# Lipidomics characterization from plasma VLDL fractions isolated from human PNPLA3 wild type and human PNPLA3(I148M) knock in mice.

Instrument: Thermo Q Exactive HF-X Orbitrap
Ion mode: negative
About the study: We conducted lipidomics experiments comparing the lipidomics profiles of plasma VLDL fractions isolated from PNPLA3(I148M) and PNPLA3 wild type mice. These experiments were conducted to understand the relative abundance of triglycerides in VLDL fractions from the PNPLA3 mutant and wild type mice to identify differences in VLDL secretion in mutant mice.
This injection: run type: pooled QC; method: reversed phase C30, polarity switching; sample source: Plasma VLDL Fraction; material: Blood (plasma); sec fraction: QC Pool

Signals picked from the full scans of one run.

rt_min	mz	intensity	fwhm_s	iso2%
12.32	466.945	3.0e5	16	-
12.32	522.910	2.5e5	15	-
12.32	584.841	2.3e5	15	-
12.32	1124.172	1.9e5	5	-
12.32	1139.236	1.6e5	8	-
12.32	208.072	1.1e5	21	-
12.32	602.853	1.0e5	36	-
12.32	221.999	9.8e4	15	-
12.32	287.070	9.5e4	22	-
12.32	226.911	1.8e5	15	-
12.32	225.085	1.1e5	4	-
12.32	259.936	9.0e4	6	-
12.33	850.626	2.6e5	6	-
12.33	474.908	1.4e5	15	-
12.33	469.946	1.3e5	16	-
12.33	521.916	1.1e5	16	-
12.34	229.905	3.0e5	16	-
12.34	456.898	2.6e5	16	-
12.34	460.892	2.1e5	15	-
12.34	375.098	1.5e5	22	-
12.34	474.933	1.2e5	8	-
12.35	492.856	3.0e5	15	-
12.35	502.950	2.8e5	7	39
12.35	442.881	2.8e5	7	-
12.35	357.064	1.8e5	8	-
12.35	470.913	1.7e5	16	-
12.35	244.901	1.5e5	11	-
12.35	413.091	1.4e5	12	-
12.35	455.152	1.1e5	13	-
12.35	538.838	1.1e5	16	-
12.35	358.033	9.7e4	6	-
12.35	494.853	2.2e5	16	-
12.35	280.899	2.0e5	8	-
12.35	503.907	1.7e5	15	-
12.35	519.920	1.6e5	14	-
12.35	564.896	1.4e5	15	-
12.35	542.830	1.3e5	15	-
12.35	424.934	1.3e5	8	-
12.35	510.866	1.2e5	12	-
12.35	488.862	1.2e5	13	-
12.35	444.877	1.1e5	7	-
12.35	364.894	9.8e4	7	-
12.36	472.936	3.5e5	16	-
12.36	570.826	1.5e5	14	-
12.36	530.935	1.5e5	15	-
12.36	471.943	1.5e5	14	-
12.36	355.087	9.2e4	17	-
12.36	389.078	9.0e4	17	-
12.37	504.875	2.1e5	14	-
12.37	809.539	1.5e5	7	-
12.37	488.949	9.6e4	16	-
12.38	572.822	2.3e5	16	-
12.38	555.499	2.0e5	10	-
12.38	249.010	1.7e5	3	-
12.38	551.884	1.3e5	15	-
12.38	342.053	1.2e5	14	-
12.38	481.464	1.0e5	19	-
12.38	271.016	1.0e5	4	-
12.38	583.530	9.8e4	17	-
12.38	436.978	9.8e4	8	-
12.38	221.154	9.6e4	6	-
12.39	514.922	3.1e5	16	-
12.39	506.872	2.6e5	15	-
12.39	499.436	2.3e5	8	-
12.39	532.932	1.6e5	16	-
12.39	526.817	1.2e5	16	-
12.39	537.868	1.1e5	15	-
12.39	513.452	9.0e4	5	-
12.39	808.536	3.1e5	6	-
12.39	490.859	2.6e5	15	-
12.39	472.911	2.1e5	15	-
12.39	496.850	1.2e5	4	-
12.39	876.525	1.1e5	7	-
12.40	548.883	2.4e5	15	-
12.40	507.901	1.2e5	7	-
12.40	438.949	9.7e4	9	-
12.40	485.421	9.3e4	7	-
12.41	248.945	4.1e5	10	-
12.41	743.558	1.7e5	7	-
12.41	539.865	1.2e5	16	-
12.41	701.586	1.0e5	9	-
12.42	556.871	3.0e5	15	-
12.42	574.820	1.8e5	15	-
12.42	216.981	1.5e5	5	-
12.42	439.416	1.4e5	16	-
12.42	598.858	1.2e5	9	-
12.42	331.973	1.1e5	7	-
12.42	620.800	1.1e5	14	-
12.42	311.169	9.8e4	6	-
12.42	524.820	9.2e4	15	-
12.42	249.006	3.9e5	28	-
12.42	558.869	1.2e5	17	-
12.43	275.035	1.0e5	9	-
12.45	666.855	1.5e5	6	-
12.45	777.549	1.3e5	11	-
12.46	258.901	1.3e5	8	-
12.46	210.916	1.7e5	14	-
12.46	632.893	1.6e5	8	68
12.46	236.930	1.2e5	21	-
12.46	222.878	1.2e5	5	-
12.46	214.909	1.1e5	11	-
12.46	200.858	9.9e4	5	-
12.47	776.546	2.5e5	12	-
12.47	664.858	1.1e5	7	-
12.48	630.897	1.3e5	8	-
12.48	616.879	1.5e5	8	-
12.48	652.835	1.2e5	10	-
12.48	773.583	1.1e5	5	-
12.50	248.949	2.7e5	17	-
12.51	222.000	9.2e4	2	-
12.51	766.540	9.0e4	2	-
12.53	249.214	9.1e4	2	-
12.53	249.964	2.4e5	9	-
12.54	225.078	9.8e4	23	-
12.55	896.556	1.3e5	8	-
12.55	642.807	1.1e5	9	-
12.56	606.849	2.4e5	33	-
12.56	789.529	1.9e5	6	-
12.56	206.640	1.7e5	9	-
12.56	206.646	1.2e5	10	-
12.56	816.533	1.1e5	7	-
12.57	766.540	1.1e5	7	-
12.57	909.574	1.1e5	9	-
12.57	895.553	3.7e5	10	-
12.58	788.526	3.4e5	5	-
12.58	940.540	1.2e5	9	-
12.58	656.825	1.1e5	24	-
12.58	242.176	1.0e5	52	-
12.58	225.083	9.8e4	3	-
12.58	1030.525	9.4e4	9	-
12.58	206.891	9.2e4	10	-
12.59	622.862	2.2e5	28	-
12.59	767.544	1.0e5	5	-
12.59	744.955	9.0e4	9	-
12.59	249.002	3.1e5	3	-
12.59	793.630	1.3e5	7	-
12.59	830.574	9.6e4	9	-
12.60	620.864	2.5e5	56	-
12.60	744.565	1.0e5	6	-
12.61	640.810	9.7e4	17	-
12.62	962.536	2.0e5	9	-
12.65	854.584	4.1e5	11	-
12.65	249.964	2.0e5	11	-
12.66	248.937	1.6e5	7	-
12.67	855.587	9.4e4	11	-
12.67	700.815	1.0e5	6	-
12.68	248.945	3.6e5	7	-
12.68	296.982	2.0e5	9	-
12.68	920.565	1.2e5	11	-
12.68	650.841	9.1e4	8	-
12.69	221.999	9.6e4	10	-
12.71	654.828	1.5e5	24	-
12.72	317.097	1.1e5	17	-
12.73	259.936	9.1e4	7	-
12.74	574.885	1.9e5	32	-
12.74	311.169	9.1e4	18	-
12.75	793.630	1.5e5	10	-
12.75	507.208	1.1e5	17	-
12.75	249.120	9.6e4	14	-
12.75	572.888	2.9e5	58	-
12.75	814.602	1.5e5	14	-
12.75	471.943	1.0e5	19	-
12.76	649.554	1.3e5	14	-
12.76	457.167	1.1e5	11	-
12.76	248.776	9.2e4	2	-
12.77	359.108	1.9e5	17	-
12.77	528.470	1.3e5	13	-
12.77	287.099	1.1e5	15	-
12.77	772.959	1.0e5	17	-
12.77	1000.507	9.7e4	9	-
12.77	939.540	1.8e5	8	-
12.77	792.533	1.7e5	8	-
12.77	313.079	1.3e5	9	-
12.77	540.924	1.0e5	16	-
12.77	556.501	9.4e4	10	-
12.77	1007.530	9.1e4	10	-
12.77	802.127	9.0e4	3	-
12.78	499.436	2.7e5	11	-
12.78	316.096	2.4e5	29	-
12.78	802.650	2.1e5	10	-
12.78	548.883	1.1e5	3	-
12.79	536.929	1.8e5	23	-
12.79	522.910	1.6e5	8	-
12.79	550.945	1.4e5	8	-
12.79	200.640	3.1e5	10	-
12.79	938.537	3.0e5	11	-
12.79	527.467	2.9e5	14	-
12.79	584.906	2.4e5	32	101
12.79	872.555	2.1e5	8	-
12.79	610.843	1.1e5	4	-
12.79	287.069	1.1e5	9	-
12.79	802.973	1.1e5	8	-
12.80	514.922	1.9e5	8	-
12.80	223.028	1.7e5	6	-
12.80	794.634	1.3e5	7	-
12.80	225.081	1.1e5	8	-
12.80	802.145	1.0e5	7	-
12.81	508.894	1.4e5	12	-
12.81	253.145	1.3e5	9	-
12.81	200.897	1.0e5	10	-
